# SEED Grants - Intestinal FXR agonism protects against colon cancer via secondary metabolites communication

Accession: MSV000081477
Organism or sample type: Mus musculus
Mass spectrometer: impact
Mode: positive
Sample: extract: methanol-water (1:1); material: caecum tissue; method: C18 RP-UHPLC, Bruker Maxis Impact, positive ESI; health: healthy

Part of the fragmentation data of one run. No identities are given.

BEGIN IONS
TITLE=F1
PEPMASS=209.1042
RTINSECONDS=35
91.052 9
94.034 8
103.056 6
105.037 9
107.073 6
110.033 12
115.056 10
115.072 6
115.958 4
117.072 12
137.046 100
138.048 16
147.005 4
147.052 4
149.059 4
149.112 7
188.926 5
202.018 4
204.954 4
END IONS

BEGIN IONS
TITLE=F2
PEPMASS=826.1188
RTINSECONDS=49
144.082 1
146.064 1
188.070 35
189.074 6
205.097 7
206.103 1
477.985 1
540.002 2
622.028 100
623.035 12
624.028 2
END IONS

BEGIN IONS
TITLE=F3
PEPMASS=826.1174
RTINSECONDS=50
146.058 2
159.091 2
188.071 30
189.073 2
205.097 5
227.078 1
540.003 2
622.030 100
623.033 16
624.033 2
END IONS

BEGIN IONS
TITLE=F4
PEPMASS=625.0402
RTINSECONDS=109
287.949 1
289.943 1
331.953 2
333.949 1
351.958 1
393.971 4
413.977 2
415.975 3
455.987 3
457.982 1
475.993 3
476.999 1
477.989 6
478.988 2
540.006 17
541.010 5
558.015 4
559.020 1
622.029 100
623.032 35
END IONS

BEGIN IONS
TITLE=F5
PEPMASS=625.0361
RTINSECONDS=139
289.942 1
331.954 2
351.961 2
373.962 1
393.972 4
413.977 2
415.971 2
455.987 3
457.985 1
475.994 3
477.990 6
478.992 1
540.005 14
541.011 4
558.015 5
559.019 1
622.029 100
623.031 35
END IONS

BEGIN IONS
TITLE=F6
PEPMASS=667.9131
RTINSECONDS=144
175.034 10
262.130 6
263.084 9
267.119 5
273.073 5
276.108 6
299.054 7
331.955 9
346.106 6
352.039 5
410.058 5
445.165 5
456.848 6
461.061 6
461.845 5
467.006 6
467.078 6
470.070 5
531.240 6
558.012 9
599.239 5
602.025 7
603.028 6
609.632 6
613.258 6
622.030 100
623.034 23
END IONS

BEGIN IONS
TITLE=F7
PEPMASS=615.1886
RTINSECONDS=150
117.076 9
136.075 5
140.068 7
218.116 5
276.091 6
279.091 9
279.139 5
301.073 31
302.074 8
317.029 7
335.247 6
336.164 5
337.106 100
338.105 17
352.086 5
371.069 5
371.844 5
378.131 5
382.102 5
390.085 6
398.013 8
410.995 6
439.482 5
474.147 5
535.244 6
END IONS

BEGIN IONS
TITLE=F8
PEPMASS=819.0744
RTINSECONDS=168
177.049 4
195.097 5
198.053 45
263.141 5
268.068 5
285.065 4
310.162 4
344.061 4
387.134 5
400.920 4
429.156 4
434.521 4
443.101 4
461.132 5
477.746 4
534.042 4
541.936 5
543.247 6
565.453 4
612.197 4
614.995 4
620.247 6
623.591 4
634.196 4
643.064 4
644.010 100
645.009 13
652.569 5
661.117 4
671.040 5
688.152 4
692.555 4
694.028 4
701.298 6
725.824 6
799.126 4
END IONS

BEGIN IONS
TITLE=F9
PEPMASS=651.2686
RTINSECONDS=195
130.048 4
146.057 4
147.068 5
148.062 4
175.115 4
190.051 4
225.198 4
255.112 6
260.140 4
261.121 15
262.128 4
267.081 5
303.132 40
304.140 6
313.124 6
315.101 4
321.143 100
322.147 12
329.184 4
337.108 5
348.161 4
385.004 6
387.101 4
402.134 5
428.705 6
456.004 4
481.056 5
507.746 5
512.214 4
546.145 4
558.299 4
602.023 7
610.708 4
622.043 12
645.305 5
649.338 4
END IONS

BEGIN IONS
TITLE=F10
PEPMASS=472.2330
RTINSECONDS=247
129.073 1
137.024 1
146.106 1
161.138 1
162.104 1
167.086 1
181.087 2
182.097 11
183.103 100
183.146 2
184.105 13
184.169 2
184.940 1
208.057 2
211.147 1
214.988 1
254.095 1
260.004 1
295.863 1
314.668 1
336.029 1
343.037 1
364.084 1
381.115 1
401.001 1
407.697 1
437.211 1
END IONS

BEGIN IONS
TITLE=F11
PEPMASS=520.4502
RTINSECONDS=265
99.081 6
147.115 9
149.134 9
157.103 8
159.117 18
161.133 6
171.117 11
173.131 8
176.172 5
177.125 5
182.100 6
187.108 8
189.158 5
195.117 10
201.167 7
203.141 6
219.139 8
245.153 9
251.176 7
357.204 6
360.264 7
396.334 11
402.022 5
414.337 19
415.341 6
429.287 8
431.367 12
432.348 15
447.273 8
466.300 6
485.415 7
486.371 11
503.418 21
504.423 11
518.320 7
520.447 100
END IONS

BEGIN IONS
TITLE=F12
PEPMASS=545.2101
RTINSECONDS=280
97.029 4
219.152 4
282.861 4
294.943 5
368.141 5
393.172 6
393.209 27
394.210 6
396.694 4
407.172 5
409.189 12
411.222 48
412.229 7
414.261 4
427.192 7
429.230 79
429.300 9
429.376 4
430.236 16
430.299 5
431.241 6
445.197 6
447.242 48
448.240 13
455.213 4
465.250 32
491.182 15
493.992 5
509.185 41
510.187 11
511.177 8
527.196 100
528.201 35
529.198 16
543.329 73
545.210 40
END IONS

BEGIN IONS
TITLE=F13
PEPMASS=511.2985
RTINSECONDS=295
134.106 4
149.093 3
174.076 3
196.934 3
202.178 3
223.957 3
224.947 3
280.940 3
281.070 3
282.163 3
288.967 3
296.127 3
301.104 3
307.222 3
313.222 3
314.892 4
315.036 3
322.973 4
332.039 3
333.222 5
349.021 3
352.893 3
353.013 3
354.151 4
356.122 3
381.161 3
393.209 3
395.197 3
412.682 3
416.061 3
429.918 3
443.327 3
467.307 3
483.263 3
509.291 3
511.303 100
END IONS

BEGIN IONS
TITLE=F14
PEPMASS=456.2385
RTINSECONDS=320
107.083 4
109.101 8
119.083 5
121.107 5
134.101 4
145.104 5
157.103 6
159.116 8
167.107 4
172.078 7
173.091 5
180.079 4
180.112 4
182.107 11
183.103 100
184.105 22
189.127 6
189.165 4
191.029 4
191.114 5
193.146 5
204.017 4
206.972 5
231.171 4
233.144 4
241.154 4
266.950 5
268.106 4
272.884 5
333.161 4
339.122 5
357.202 4
365.024 5
397.307 4
408.307 4
440.272 4
END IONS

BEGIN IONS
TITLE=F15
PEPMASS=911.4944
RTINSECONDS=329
86.095 10
120.080 19
136.077 18
155.077 7
159.090 7
172.110 6
173.124 7
186.083 7
200.136 6
209.103 7
218.184 6
227.105 11
243.107 6
244.089 6
256.137 6
259.101 8
300.159 6
313.151 6
315.166 8
340.206 6
373.143 6
373.220 7
405.344 7
409.160 100
410.165 27
490.006 7
526.335 6
545.073 7
567.308 8
573.251 7
717.599 6
736.359 10
779.905 9
799.394 10
799.859 7
837.428 6
END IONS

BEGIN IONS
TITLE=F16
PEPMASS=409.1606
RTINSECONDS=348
104.983 8
105.071 6
107.085 6
113.058 5
116.052 7
119.086 6
130.071 6
131.073 6
135.117 8
140.067 6
145.103 7
157.099 10
175.117 8
187.124 5
189.162 5
201.164 8
207.141 6
213.167 5
241.115 6
243.094 5
276.914 7
277.097 5
298.145 6
308.143 6
311.375 6
313.196 5
314.918 5
322.008 6
327.280 6
337.251 18
338.258 9
355.265 9
364.925 6
373.269 9
391.278 19
409.159 100
END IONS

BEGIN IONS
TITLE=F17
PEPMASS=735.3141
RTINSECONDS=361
110.071 5
134.996 5
140.068 6
151.076 5
164.984 4
166.089 5
171.104 6
184.078 5
209.098 7
226.105 5
233.016 5
237.122 5
255.116 5
267.137 6
302.106 7
309.250 4
353.031 5
354.142 5
379.152 100
380.151 25
381.214 5
382.262 15
390.972 5
398.246 4
431.192 4
442.820 4
478.851 5
513.968 5
548.993 5
568.348 5
574.989 5
585.328 4
622.029 13
636.222 5
698.174 6
707.302 5
END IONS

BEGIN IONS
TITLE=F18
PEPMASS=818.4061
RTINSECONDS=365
120.087 7
136.062 6
181.098 11
187.066 5
194.131 6
197.119 5
199.027 6
199.068 6
203.016 20
206.199 6
209.092 9
226.122 9
227.080 6
228.098 5
234.107 6
240.097 6
242.074 6
245.106 7
282.120 6
315.174 7
337.164 8
338.822 5
358.130 5
361.039 100
362.041 21
379.044 10
445.190 5
470.280 5
510.011 6
639.375 6
653.873 7
670.884 6
774.427 6
788.589 8
815.371 6
816.376 18
END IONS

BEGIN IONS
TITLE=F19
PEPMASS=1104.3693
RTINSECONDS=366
120.003 7
126.053 13
130.070 8
136.072 10
173.090 7
185.200 7
204.086 7
210.121 7
216.106 9
217.133 7
295.109 7
301.113 7
345.061 7
364.133 7
403.167 8
474.193 7
476.308 8
481.326 12
483.348 100
484.349 39
485.349 16
501.344 11
517.276 8
520.268 7
554.751 8
644.015 41
707.366 7
714.409 7
724.614 9
837.499 7
883.471 9
931.086 7
948.459 7
997.073 8
1011.775 7
1021.169 7
END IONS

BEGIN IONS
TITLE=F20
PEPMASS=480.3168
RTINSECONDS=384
124.125 10
179.072 9
194.032 14
232.145 10
240.900 9
242.239 12
245.083 12
257.143 12
271.825 13
290.211 9
307.959 12
327.090 11
333.822 11
342.124 12
353.079 15
383.150 11
416.468 13
437.333 11
476.041 9
480.318 100
END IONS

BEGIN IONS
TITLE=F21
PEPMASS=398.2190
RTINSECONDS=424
130.998 19
142.998 24
149.009 28
153.021 19
157.018 21
161.010 18
170.997 17
173.011 21
174.989 51
177.006 16
181.052 27
183.034 14
185.010 55
185.045 15
187.006 35
189.006 89
191.000 21
195.067 15
199.026 34
201.021 18
203.020 55
213.043 17
215.060 30
217.056 14
229.037 13
271.081 13
284.094 13
289.094 15
335.163 38
337.180 55
338.184 20
339.217 19
353.178 29
354.180 13
355.192 100
356.194 23
END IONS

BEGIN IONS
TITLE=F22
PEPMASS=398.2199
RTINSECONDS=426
131.001 36
140.987 19
142.999 22
145.017 20
149.010 29
153.021 19
158.994 29
161.011 26
170.992 40
171.029 28
173.005 29
174.992 78
176.987 25
177.008 31
181.053 35
183.069 21
185.010 73
189.007 76
191.000 34
195.068 32
199.025 31
201.035 19
203.018 48
205.014 17
213.042 35
215.057 55
217.048 25
229.072 18
245.044 18
284.088 24
335.167 63
337.180 44
339.214 24
353.177 26
355.192 100
356.195 27
END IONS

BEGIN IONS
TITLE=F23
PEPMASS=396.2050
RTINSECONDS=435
116.985 15
117.993 17
128.013 14
161.016 15
169.052 14
170.996 13
173.010 29
174.989 49
175.022 15
177.006 23
179.006 13
185.011 28
187.027 41
189.005 35
189.044 21
191.011 17
201.044 20
205.027 17
215.058 100
217.051 36
229.073 13
243.089 15
245.052 15
271.092 13
284.093 36
285.097 31
298.106 27
300.106 13
312.125 15
353.178 25
355.212 17
369.174 14
371.187 83
372.191 26
373.187 35
389.208 14
END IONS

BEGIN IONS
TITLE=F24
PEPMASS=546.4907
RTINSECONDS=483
96.088 4
109.100 4
110.058 5
110.100 7
123.113 5
132.012 5
137.135 6
159.118 7
160.123 5
163.142 5
174.948 4
184.893 7
194.216 6
208.973 4
220.046 4
231.214 5
232.894 5
249.876 5
254.214 7
271.058 4
284.808 4
300.262 5
305.250 5
309.785 4
323.092 5
336.287 5
357.815 4
374.713 5
456.150 4
462.266 5
467.009 5
485.895 4
510.470 10
528.475 28
529.479 10
546.491 100
END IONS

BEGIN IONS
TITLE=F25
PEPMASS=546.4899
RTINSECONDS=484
157.103 5
159.117 5
161.971 6
192.053 5
201.159 5
219.069 4
219.174 4
271.083 4
277.074 4
292.043 4
300.112 4
312.078 5
338.111 7
350.891 4
354.179 4
387.748 4
405.297 5
420.036 4
459.663 5
467.422 4
483.723 6
492.444 8
492.757 5
504.750 4
510.472 4
528.476 32
529.472 6
540.683 4
546.488 100
END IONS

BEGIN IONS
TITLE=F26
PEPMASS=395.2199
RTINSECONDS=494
116.984 27
131.000 15
140.984 16
142.980 12
142.999 15
145.017 19
148.960 28
150.959 14
153.019 17
161.007 14
167.038 19
170.993 17
171.030 14
173.011 47
174.989 100
177.001 34
181.053 25
185.010 24
185.046 12
187.003 18
189.006 60
190.004 12
191.001 27
195.064 17
199.025 25
203.021 29
209.084 15
213.041 12
227.056 12
229.077 14
269.099 12
311.136 12
311.154 14
313.169 18
327.157 14
349.187 16
END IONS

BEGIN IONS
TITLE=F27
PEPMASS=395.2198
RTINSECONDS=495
116.971 25
116.983 18
130.998 21
142.998 12
148.961 35
149.013 11
156.979 20
157.015 28
158.993 22
160.987 19
163.026 10
165.023 11
167.036 17
169.027 10
170.995 40
171.030 10
172.989 26
173.012 41
174.990 79
175.026 13
176.987 44
177.004 34
181.051 39
183.050 10
185.010 33
185.044 10
187.024 12
189.004 100
191.000 26
195.066 12
199.025 17
203.022 17
209.083 11
313.166 10
325.145 11
349.192 17
END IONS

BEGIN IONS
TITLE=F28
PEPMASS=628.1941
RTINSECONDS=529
162.904 4
167.057 5
223.064 56
224.060 11
225.048 27
226.041 6
227.049 6
268.984 9
269.974 5
281.049 22
283.045 5
285.009 17
286.016 6
297.077 7
299.062 75
300.063 23
301.058 14
303.022 9
341.022 16
343.025 5
352.955 4
355.071 100
356.071 15
357.068 23
359.027 30
359.067 4
360.023 5
371.096 12
373.094 8
388.248 4
415.047 6
416.041 4
429.090 9
431.092 6
624.050 5
625.032 6
END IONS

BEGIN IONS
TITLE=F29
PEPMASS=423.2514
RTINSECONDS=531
116.981 19
128.004 11
128.985 13
131.001 16
145.013 33
148.960 33
149.009 14
153.017 10
156.977 12
158.994 17
161.009 28
163.022 11
165.020 14
167.035 26
170.998 29
173.013 23
174.991 100
175.026 13
177.005 36
181.052 21
184.988 16
185.009 27
187.028 17
189.006 36
190.010 13
191.000 37
193.052 16
195.067 26
199.025 24
201.021 12
203.022 17
213.037 10
217.037 15
231.053 13
378.215 14
395.225 14
END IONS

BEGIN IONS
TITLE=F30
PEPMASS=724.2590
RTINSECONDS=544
109.097 2
123.082 2
184.887 2
193.119 2
204.143 2
267.986 2
284.811 2
302.046 2
313.272 2
377.072 3
380.051 2
403.830 2
415.109 4
417.103 2
423.243 2
433.299 2
446.720 2
508.943 2
579.538 3
580.537 2
627.173 3
629.171 2
667.193 5
668.199 2
669.203 5
682.061 2
683.232 100
683.375 2
684.235 24
685.230 40
686.223 7
687.232 3
724.250 2
END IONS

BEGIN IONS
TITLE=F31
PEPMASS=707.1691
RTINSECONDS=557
149.042 3
167.049 4
184.073 4
200.043 2
223.062 7
225.051 5
226.068 3
227.170 3
285.011 3
285.131 4
287.011 3
299.052 5
299.077 4
300.064 3
301.055 8
308.255 3
355.069 14
356.070 15
357.070 15
358.065 3
359.025 4
359.064 5
360.036 5
360.069 4
361.028 10
363.028 4
371.100 3
373.094 7
374.111 4
375.069 4
429.086 3
430.094 4
431.084 5
432.084 4
445.112 3
707.171 100
END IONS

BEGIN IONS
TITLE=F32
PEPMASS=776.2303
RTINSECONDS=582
167.055 12
168.055 9
223.064 36
224.067 12
225.049 9
227.022 7
267.000 6
268.974 8
281.052 19
282.055 8
284.809 8
285.012 23
286.011 7
287.008 7
297.084 7
299.063 72
300.063 30
301.059 18
303.023 12
341.017 10
355.069 100
356.071 46
357.066 19
359.030 55
360.033 10
361.033 9
371.104 50
372.114 10
373.087 23
374.081 8
429.091 27
430.089 13
431.088 7
445.122 12
446.125 6
503.107 7
END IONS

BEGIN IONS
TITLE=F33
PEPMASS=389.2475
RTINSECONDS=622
149.069 4
180.921 6
184.886 8
192.100 5
306.112 6
387.234 22
389.249 100
END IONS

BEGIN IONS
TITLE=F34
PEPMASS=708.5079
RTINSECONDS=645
80.953 2
117.966 2
133.994 2
242.848 2
248.104 2
255.025 2
302.029 2
326.820 2
359.189 2
372.087 2
383.141 2
384.899 2
429.785 2
439.203 17
440.206 2
441.202 2
495.263 77
495.545 2
495.605 2
496.267 24
497.270 4
551.329 100
552.334 27
553.328 5
607.390 93
607.635 2
608.398 26
609.400 11
663.451 43
664.458 27
665.465 4
666.459 3
706.198 2
706.484 4
706.833 2
708.515 3
END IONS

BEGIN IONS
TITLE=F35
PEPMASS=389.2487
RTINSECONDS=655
162.048 5
184.980 11
188.059 6
191.033 7
201.065 6
201.081 6
239.121 8
284.017 7
292.997 5
297.336 6
305.926 6
329.196 6
387.196 22
387.233 38
387.268 16
389.250 100
END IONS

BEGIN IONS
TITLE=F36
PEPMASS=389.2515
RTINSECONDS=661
152.942 5
213.014 4
228.877 5
247.091 8
259.129 4
387.125 4
387.220 7
387.285 11
389.251 100
END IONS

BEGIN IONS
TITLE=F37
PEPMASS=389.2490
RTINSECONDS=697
204.914 5
206.042 5
218.918 5
251.030 7
254.144 4
261.132 5
263.015 5
273.157 6
284.104 5
387.236 43
387.274 16
389.251 100
END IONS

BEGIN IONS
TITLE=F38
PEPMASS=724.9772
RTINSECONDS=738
110.072 1
157.119 1
162.008 2
174.897 1
209.103 1
471.797 1
475.901 1
496.888 1
509.666 1
540.989 1
561.002 1
562.026 2
579.543 1
581.927 2
582.018 9
602.022 9
631.598 1
637.955 5
639.956 3
643.946 1
661.943 4
663.949 4
681.959 18
682.953 3
683.953 25
684.959 5
685.105 1
685.948 8
701.962 100
702.962 17
703.958 47
704.967 7
711.959 14
712.961 4
713.951 8
724.968 4
END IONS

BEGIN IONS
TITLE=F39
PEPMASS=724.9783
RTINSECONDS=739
476.004 1
541.012 1
560.999 4
562.001 1
582.021 10
583.012 1
602.024 6
603.018 1
617.957 1
619.940 1
622.026 2
623.029 1
637.948 2
639.954 2
661.955 2
663.941 5
665.933 1
681.957 10
682.956 3
683.953 22
684.954 2
685.949 5
686.141 1
686.946 2
701.961 100
702.961 17
703.959 47
704.959 2
711.957 14
712.964 3
713.965 7
714.954 2
724.975 6
END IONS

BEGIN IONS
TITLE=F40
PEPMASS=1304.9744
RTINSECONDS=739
582.008 1
602.019 2
681.972 2
683.955 18
684.953 2
685.953 7
701.962 100
702.966 13
703.962 37
704.964 4
711.955 9
712.961 2
713.954 4
714.953 1
1304.975 22
END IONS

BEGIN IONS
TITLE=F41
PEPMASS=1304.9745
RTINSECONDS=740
248.896 1
582.017 1
602.013 2
622.019 1
663.945 1
681.959 3
682.956 1
683.951 19
684.942 2
685.951 8
686.939 2
701.961 100
702.108 1
702.965 12
703.959 42
704.965 5
711.954 14
712.957 2
713.953 5
1264.704 1
1304.977 17
END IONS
